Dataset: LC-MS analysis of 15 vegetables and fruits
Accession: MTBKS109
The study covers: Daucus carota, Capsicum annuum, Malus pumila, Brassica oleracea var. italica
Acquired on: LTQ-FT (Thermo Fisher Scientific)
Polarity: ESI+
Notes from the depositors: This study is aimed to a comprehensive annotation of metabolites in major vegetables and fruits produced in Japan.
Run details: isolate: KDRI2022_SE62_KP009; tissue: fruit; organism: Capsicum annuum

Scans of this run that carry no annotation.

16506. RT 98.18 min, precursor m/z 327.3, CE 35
310.1 100; 282.2 9; 214.1 6; 250.3 6; 292.3 5; 128.9 4; 249.4 3; 144.0 3; 228.1 3; 213.2 2; 110.9 2

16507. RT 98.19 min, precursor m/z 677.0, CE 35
658.4 100; 662.1 84; 613.4 80; 659.6 74; 619.5 69; 645.1 42; 489.3 38; 309.2 37; 566.6 33; 443.2 32; 572.9 29; 676.7 29; 406.5 28; 221.1 26; 424.1 24; 582.8 23; 641.1 23; 589.3 22; 631.3 21; 609.6 21; 322.2 20; 271.1 20; 273.4 20; 312.1 19; 347.3 18; 403.5 18; 440.7 18; 419.4 17

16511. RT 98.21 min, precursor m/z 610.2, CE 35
355.1 100; 266.9 16; 280.9 10; 221.0 6; 371.1 5; 592.6 3; 415.1 3; 284.9 2; 576.8 2

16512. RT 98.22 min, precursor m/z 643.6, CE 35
335.3 100; 336.4 42; 625.2 17; 337.4 8; 308.3 7; 527.2 4; 607.9 3; 466.4 3; 309.5 3; 339.1 3; 584.0 3; 609.3 2; 421.2 2; 626.0 2; 374.2 2; 222.9 2

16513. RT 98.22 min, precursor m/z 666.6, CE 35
287.0 100; 535.1 42; 649.6 29; 429.1 29; 650.5 25; 648.9 20; 509.4 17; 396.4 16; 195.1 16; 261.0 15; 618.5 14; 551.5 14; 389.2 13; 507.6 13; 609.4 11; 479.3 11; 313.1 11; 600.0 10; 343.2 9; 400.0 9; 519.5 8; 630.7 8; 325.2 7; 288.0 7; 636.6 7; 401.3 7; 631.7 7; 439.2 7

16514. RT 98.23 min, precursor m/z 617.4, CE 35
599.1 100; 309.4 96; 335.4 76; 599.7 56; 431.5 53; 559.5 31; 310.4 31; 575.3 21; 307.3 18; 571.1 18; 581.5 17; 336.5 17; 509.4 16; 356.6 16; 363.0 15; 493.4 15; 519.7 14; 491.6 13; 403.5 13; 601.3 13; 515.2 12; 385.3 11; 463.6 9; 234.1 9; 377.4 9; 549.4 9; 347.2 9; 415.1 8

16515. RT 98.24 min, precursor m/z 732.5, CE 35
715.3 100; 716.2 49; 301.0 10; 547.3 9; 396.9 5; 309.1 5; 353.3 5; 697.3 4; 221.0 4; 257.3 4; 302.2 3; 271.1 3; 671.2 3; 442.0 3; 696.7 3; 672.5 2; 677.4 2; 265.0 2; 256.6 2

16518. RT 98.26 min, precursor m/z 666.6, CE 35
287.1 100; 649.5 98; 535.1 54; 429.0 32; 373.6 18; 631.2 16; 341.2 15; 623.2 15; 443.0 15; 603.7 14; 607.2 14; 399.5 14; 327.5 12; 337.2 11; 618.0 10; 547.6 10; 612.9 10; 279.2 9; 417.5 9; 643.2 9; 625.9 8; 550.7 8; 363.5 7; 375.1 7; 444.6 7; 567.3 6; 602.3 6; 475.4 6

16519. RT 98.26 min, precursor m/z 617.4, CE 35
599.4 100; 335.4 43; 309.5 27; 308.8 19; 431.5 16; 559.5 14; 525.5 14; 523.4 13; 336.4 13; 237.2 10; 575.6 8; 310.4 7; 507.5 6; 587.3 6; 375.2 5; 307.7 5; 221.2 5; 285.1 5; 581.6 5; 331.3 5; 343.6 5; 481.4 5; 514.7 4; 325.2 4; 322.3 4; 563.0 4; 365.4 4; 273.5 4

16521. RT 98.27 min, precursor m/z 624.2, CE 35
606.4 100; 355.0 86; 605.4 66; 588.5 46; 275.2 40; 406.2 29; 607.4 29; 371.0 29; 591.3 27; 587.3 26; 564.8 26; 505.5 25; 369.6 24; 494.8 24; 281.1 23; 305.3 22; 385.3 22; 413.5 22; 446.3 21; 573.1 19; 536.4 18; 445.3 18; 595.9 18; 429.2 17; 506.5 15; 215.1 15; 490.2 15; 327.4 15

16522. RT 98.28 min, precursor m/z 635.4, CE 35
617.6 100; 375.1 52; 407.6 38; 309.3 29; 386.5 25; 239.4 21; 338.9 21; 313.1 19; 409.0 19; 455.0 18; 577.3 18; 271.0 17; 533.5 17; 599.8 16; 441.4 16; 310.5 16; 431.3 15; 343.3 15; 335.2 15; 359.5 14; 376.2 14; 575.5 14; 297.0 13; 522.2 13; 576.2 12; 563.2 12; 227.0 12; 471.2 12

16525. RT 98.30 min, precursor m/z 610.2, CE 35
356.1 100; 355.1 98; 267.0 24; 268.0 20; 281.0 14; 282.1 9; 593.3 8; 221.0 8; 222.1 5; 250.9 4; 592.3 3; 372.0 3; 561.3 2

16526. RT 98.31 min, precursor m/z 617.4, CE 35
599.6 100; 335.4 63; 309.4 33; 431.3 21; 310.4 20; 336.5 16; 581.4 11; 529.1 7; 598.2 7; 225.0 6; 361.0 6; 326.9 6; 570.8 6; 586.1 6; 513.1 5; 483.6 5; 281.2 5; 180.9 5; 598.9 5; 195.1 5; 207.2 4; 311.2 4; 391.2 4; 523.3 4; 209.2 4; 273.2 4; 559.3 4; 307.2 4

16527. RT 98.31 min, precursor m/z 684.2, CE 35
429.1 100; 341.1 56; 355.1 21; 625.5 8; 325.0 8; 358.6 7; 267.0 5; 665.5 5; 251.0 3; 563.3 2; 307.9 2; 223.0 2; 642.8 2; 666.5 2

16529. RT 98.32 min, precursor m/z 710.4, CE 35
429.1 100; 664.4 72; 692.5 19; 247.1 18; 665.3 17; 575.6 12; 345.6 10; 381.4 10; 650.8 9; 675.3 7; 605.1 7; 379.0 7; 660.3 7; 679.2 6; 609.8 6; 651.6 6; 515.5 5; 315.3 4; 350.7 4; 427.1 4; 470.7 4; 629.9 4; 415.3 4; 545.5 4; 473.0 4; 668.6 4; 677.6 4; 411.1 4

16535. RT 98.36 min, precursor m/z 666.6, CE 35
648.5 100; 287.0 59; 625.6 29; 535.3 29; 557.1 24; 239.5 21; 649.3 20; 610.6 18; 357.2 18; 263.1 17; 525.4 17; 345.5 16; 358.1 16; 617.4 15; 385.3 14; 494.4 14; 339.1 14; 417.5 13; 489.1 13; 642.9 12; 353.2 12; 553.6 12; 266.3 12; 490.8 12; 567.6 11; 604.6 11; 571.5 11; 282.5 10

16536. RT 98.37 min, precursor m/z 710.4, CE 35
429.2 100; 664.5 40; 674.7 13; 649.0 11; 674.0 11; 351.0 10; 645.7 9; 675.3 9; 692.3 8; 665.2 8; 691.4 7; 405.1 6; 647.8 6; 693.5 6; 513.3 5; 606.7 5; 537.8 5; 623.5 5; 660.2 5; 661.2 5; 247.2 5; 397.8 5; 321.5 5; 410.6 4; 380.2 4; 449.2 4; 663.2 4; 638.5 4

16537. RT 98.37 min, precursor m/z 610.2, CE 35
356.1 100; 355.0 88; 267.0 30; 268.1 21; 281.0 12; 282.0 10; 372.1 8; 221.1 8; 370.9 7; 593.6 7; 592.8 6; 490.1 5; 222.1 4; 284.8 4; 578.1 3; 542.4 3; 251.0 3; 285.9 3; 251.9 2; 561.3 2; 437.2 2

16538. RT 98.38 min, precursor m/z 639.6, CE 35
621.6 100; 389.2 99; 406.8 57; 371.3 39; 581.5 32; 611.4 31; 387.2 28; 621.0 14; 547.3 14; 406.2 11; 333.5 10; 590.6 9; 513.5 9; 319.4 9; 391.1 9; 533.4 9; 191.1 8; 233.0 8; 368.9 8; 269.4 7; 247.2 7; 294.5 7; 548.5 7; 603.9 6; 189.0 6; 429.9 6; 345.1 5; 219.0 5

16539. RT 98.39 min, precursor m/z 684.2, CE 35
429.0 100; 341.0 54; 355.1 16; 625.4 9; 325.1 7; 358.7 5; 642.6 5; 666.3 4; 665.4 3; 294.9 3; 207.0 3; 267.0 3; 223.0 3; 281.0 3; 445.0 2; 221.1 2

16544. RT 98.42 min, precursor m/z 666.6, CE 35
649.1 100; 287.0 49; 610.4 49; 533.1 34; 617.6 33; 535.2 26; 309.5 26; 614.3 26; 506.2 24; 550.7 21; 237.2 19; 231.1 18; 606.5 18; 384.2 16; 635.2 15; 630.2 15; 591.3 14; 492.4 14; 534.0 13; 608.5 13; 631.3 13; 342.9 11; 192.1 11; 263.2 11; 413.1 11; 648.0 10; 536.2 10; 639.9 9

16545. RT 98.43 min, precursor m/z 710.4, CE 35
429.1 100; 664.4 36; 692.4 13; 674.9 10; 247.1 9; 411.1 8; 350.6 6; 309.3 6; 513.5 6; 669.2 6; 665.4 5; 618.4 5; 655.4 5; 615.3 5; 395.2 4; 471.3 4; 410.0 4; 650.3 4; 317.5 4; 693.4 4; 601.7 4; 391.3 4; 367.4 4; 357.0 3; 673.6 3; 530.6 3; 710.7 3; 691.1 3

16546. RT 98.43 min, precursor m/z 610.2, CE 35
356.0 100; 355.1 73; 267.0 18; 268.1 13; 282.0 9; 281.0 8; 593.4 7; 371.8 6; 221.1 5; 371.0 4; 577.9 4; 222.1 3; 299.0 3; 284.9 3; 592.4 3; 415.9 2

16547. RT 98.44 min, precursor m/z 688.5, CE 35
671.3 100; 503.3 7; 432.0 7; 433.1 6; 430.9 5; 670.1 5; 301.2 5; 653.2 5; 583.2 4; 308.9 4; 257.1 4; 353.1 4; 477.1 3; 627.4 3; 639.5 3; 265.0 3; 415.5 2; 657.1 2

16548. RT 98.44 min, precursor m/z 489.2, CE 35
383.1 100; 401.0 74; 369.1 72; 293.0 55; 229.0 53; 247.1 52; 471.4 35; 207.1 32; 209.0 32; 470.5 21; 263.1 20; 265.0 19; 417.4 14; 455.2 13; 472.2 13; 171.1 11; 440.4 11; 156.8 10; 173.0 10; 379.3 9; 299.2 7; 412.6 7; 327.1 7; 168.8 7; 323.2 7; 365.1 7; 447.4 6; 190.3 6

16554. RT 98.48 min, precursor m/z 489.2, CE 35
383.2 100; 293.1 66; 369.1 59; 400.9 55; 229.1 51; 247.1 34; 265.1 32; 470.9 29; 209.2 26; 207.2 26; 471.5 24; 157.0 17; 297.0 11; 453.3 9; 181.1 9; 185.1 9; 430.6 8; 173.0 7; 220.9 7; 379.5 7; 431.6 7; 325.1 6; 232.7 6; 203.0 6; 249.2 6; 418.3 6; 231.1 5; 225.2 5

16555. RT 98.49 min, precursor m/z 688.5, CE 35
671.4 100; 670.7 13; 503.3 6; 431.1 6; 343.0 5; 301.0 5; 583.3 4; 432.1 4; 669.7 3; 257.1 3; 309.1 3; 433.1 3; 567.3 3; 415.3 2; 539.4 2; 627.4 2; 220.9 2; 396.9 2; 344.5 2; 476.9 2; 267.1 2

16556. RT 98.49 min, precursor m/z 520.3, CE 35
489.2 100; 369.0 12; 488.6 10; 296.4 7; 383.2 7; 293.0 6; 502.4 6; 270.3 4; 269.5 3; 265.0 3; 249.0 3; 501.6 3; 471.6 2; 503.5 2

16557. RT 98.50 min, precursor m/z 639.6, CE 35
389.2 100; 621.5 90; 406.9 60; 371.2 34; 611.6 31; 581.4 28; 387.2 16; 547.4 15; 219.0 12; 582.3 10; 404.5 8; 369.4 8; 533.4 7; 191.0 6; 293.2 6; 215.0 6; 572.5 6; 622.1 6; 563.1 6; 537.7 5; 593.9 5; 489.6 5; 383.4 5; 201.0 5; 333.3 4; 363.4 4; 341.2 4; 335.2 4

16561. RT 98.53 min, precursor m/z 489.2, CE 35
383.2 100; 369.2 61; 293.2 55; 229.1 51; 400.9 42; 470.9 29; 209.1 22; 247.2 21; 207.1 19; 263.0 15; 185.1 13; 471.5 13; 143.0 11; 439.3 9; 202.9 8; 265.1 8; 365.1 7; 415.3 7; 379.2 6; 225.0 5; 170.9 5; 271.2 5; 215.0 5; 232.8 4; 169.1 4; 283.3 4; 294.6 4; 357.3 4

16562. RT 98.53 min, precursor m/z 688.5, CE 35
671.3 100; 503.4 7; 301.0 6; 265.1 6; 433.2 5; 627.3 4; 583.2 3; 353.2 3; 431.3 3; 397.0 3; 567.2 3; 430.2 2; 309.2 2; 441.0 2

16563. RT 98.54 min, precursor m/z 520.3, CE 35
489.2 100; 369.1 11; 296.5 8; 293.1 6; 383.1 5; 502.4 4; 268.2 3; 270.4 3; 269.4 2

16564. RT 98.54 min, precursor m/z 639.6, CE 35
621.5 100; 389.3 62; 406.8 61; 387.2 37; 581.3 34; 611.4 33; 371.2 30; 333.4 14; 404.9 8; 203.0 8; 561.8 8; 373.2 7; 331.4 7; 303.2 6; 567.1 6; 369.3 6; 565.5 6; 221.2 5; 469.4 5; 365.4 5; 459.6 5; 475.2 5; 518.8 5; 575.6 5; 580.2 4; 582.5 4; 449.5 4; 504.0 4

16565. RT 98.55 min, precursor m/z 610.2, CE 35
357.1 100; 355.2 66; 356.1 45; 267.0 19; 269.0 18; 281.1 14; 268.0 9; 283.1 9; 373.1 8; 282.1 7; 221.0 6; 305.3 6; 250.9 6; 222.8 5; 579.0 4; 593.3 4; 469.5 3; 594.5 3; 595.1 3; 301.0 3; 286.0 3; 491.1 2; 284.8 2; 414.9 2; 372.4 2

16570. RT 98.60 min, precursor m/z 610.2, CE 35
355.1 100; 266.9 23; 281.0 10; 370.9 6; 221.1 4; 576.9 3; 284.9 3; 591.4 3; 415.0 2

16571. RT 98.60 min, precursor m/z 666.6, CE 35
287.0 100; 535.3 67; 649.6 53; 621.1 35; 593.2 25; 618.1 25; 625.3 23; 644.5 21; 650.5 20; 648.7 18; 635.2 17; 581.0 17; 609.3 17; 429.1 16; 475.4 16; 269.1 14; 552.3 14; 445.3 13; 615.4 12; 389.2 12; 361.3 12; 307.4 11; 519.2 10; 636.7 10; 600.3 10; 611.4 9; 505.7 9; 351.2 9

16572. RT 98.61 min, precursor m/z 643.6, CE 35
335.4 100; 336.4 27; 625.5 14; 631.1 4; 308.2 4; 553.4 3; 297.1 3; 576.0 3; 351.4 2; 564.9 2

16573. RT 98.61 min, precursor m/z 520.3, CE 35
489.2 100; 296.3 13; 369.1 9; 270.4 9; 293.1 8; 502.4 5; 383.1 4; 297.4 4; 268.4 3; 474.5 3

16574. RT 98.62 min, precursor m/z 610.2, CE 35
357.0 100; 355.1 59; 356.0 47; 267.0 20; 269.1 19; 281.1 10; 283.1 9; 578.9 6; 268.0 6; 305.3 5; 373.1 5; 417.2 5; 370.8 5; 372.0 4; 594.4 4; 282.0 4; 221.1 3; 265.2 3; 593.0 3; 593.8 3; 491.2 3; 595.3 3; 544.7 3; 223.0 3; 416.4 2

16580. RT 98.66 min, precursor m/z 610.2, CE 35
355.1 100; 267.0 19; 281.0 9; 221.0 5; 371.0 4; 592.4 3; 284.8 3; 415.0 2

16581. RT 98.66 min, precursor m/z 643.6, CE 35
335.3 100; 336.5 27; 309.2 4; 625.4 4; 372.1 2; 565.2 2; 452.4 2; 370.9 2; 405.2 2

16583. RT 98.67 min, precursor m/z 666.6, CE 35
286.9 100; 649.6 79; 354.9 35; 251.3 34; 419.2 31; 535.2 31; 635.6 26; 631.5 24; 568.9 23; 491.5 23; 581.2 20; 596.9 19; 650.9 17; 666.8 17; 309.1 16; 431.4 16; 389.5 15; 371.0 15; 403.1 15; 535.9 15; 640.5 14; 473.3 14; 329.3 14; 625.5 13; 599.9 13; 613.8 12; 428.9 12; 255.3 12

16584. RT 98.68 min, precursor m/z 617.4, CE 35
599.3 100; 309.5 52; 335.3 43; 431.3 41; 600.2 24; 308.4 16; 555.2 13; 571.0 12; 559.3 9; 525.2 8; 321.2 8; 236.9 7; 310.5 7; 233.1 7; 413.4 7; 364.2 7; 568.2 7; 419.3 7; 383.5 7; 251.2 7; 275.3 7; 427.8 6; 443.4 6; 573.5 6; 581.4 6; 369.1 6; 507.4 6; 279.2 6

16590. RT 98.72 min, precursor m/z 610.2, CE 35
355.0 100; 267.0 22; 281.1 10; 221.0 5; 371.0 4; 284.9 3; 576.7 3; 591.4 3; 415.0 3; 592.6 2

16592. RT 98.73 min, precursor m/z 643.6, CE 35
335.4 100; 336.4 25; 308.4 6; 271.4 4; 625.2 3; 596.5 2; 410.1 2; 615.2 2

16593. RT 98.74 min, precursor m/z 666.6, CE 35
287.1 100; 535.2 56; 649.6 47; 639.6 20; 621.1 19; 341.2 19; 348.3 18; 634.6 17; 603.9 16; 423.3 14; 265.4 14; 610.5 14; 607.3 14; 399.2 14; 483.5 13; 373.4 12; 649.0 12; 389.4 11; 351.2 11; 457.0 10; 525.3 10; 600.3 10; 536.1 10; 636.4 10; 338.5 10; 461.6 9; 429.3 9; 555.4 9

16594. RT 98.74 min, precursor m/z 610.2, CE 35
357.2 100; 355.1 68; 356.1 41; 267.1 14; 269.0 13; 283.1 10; 221.0 8; 579.0 8; 268.1 6; 281.0 6; 282.1 5; 373.2 5; 223.0 4; 593.4 4; 416.8 3; 222.1 3; 305.4 2; 489.6 2; 250.9 2; 594.3 2; 372.1 2; 253.2 2

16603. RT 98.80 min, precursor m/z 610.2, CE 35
356.0 100; 355.1 95; 267.0 18; 268.0 16; 280.9 12; 282.1 10; 221.0 5; 370.9 4; 593.6 4; 577.9 4; 371.9 4; 285.0 3; 222.1 3; 416.1 3; 250.9 3; 490.0 2

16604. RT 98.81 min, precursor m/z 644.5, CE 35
627.4 100; 626.7 24; 335.4 23; 336.4 20; 459.2 11; 308.8 7; 337.3 6; 301.2 6; 583.3 6; 539.2 5; 257.0 5; 300.5 4; 265.0 3; 397.3 2; 523.0 2

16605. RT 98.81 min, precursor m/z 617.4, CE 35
599.3 100; 309.4 64; 335.5 43; 431.3 19; 581.4 17; 336.5 13; 457.4 10; 429.5 9; 303.1 9; 310.5 8; 395.3 8; 266.2 7; 559.3 7; 566.7 6; 289.4 6; 571.7 6; 487.7 6; 573.4 5; 483.3 5; 441.1 5; 357.3 5; 563.7 4; 391.2 4; 377.4 4; 508.2 4; 195.2 4; 313.1 4; 567.4 4

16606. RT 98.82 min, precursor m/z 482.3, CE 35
341.3 100; 464.2 88; 465.3 29; 433.2 20; 283.2 13; 421.1 12; 482.2 5; 451.4 5; 359.2 4; 271.4 3; 201.1 2; 436.3 2; 415.3 2
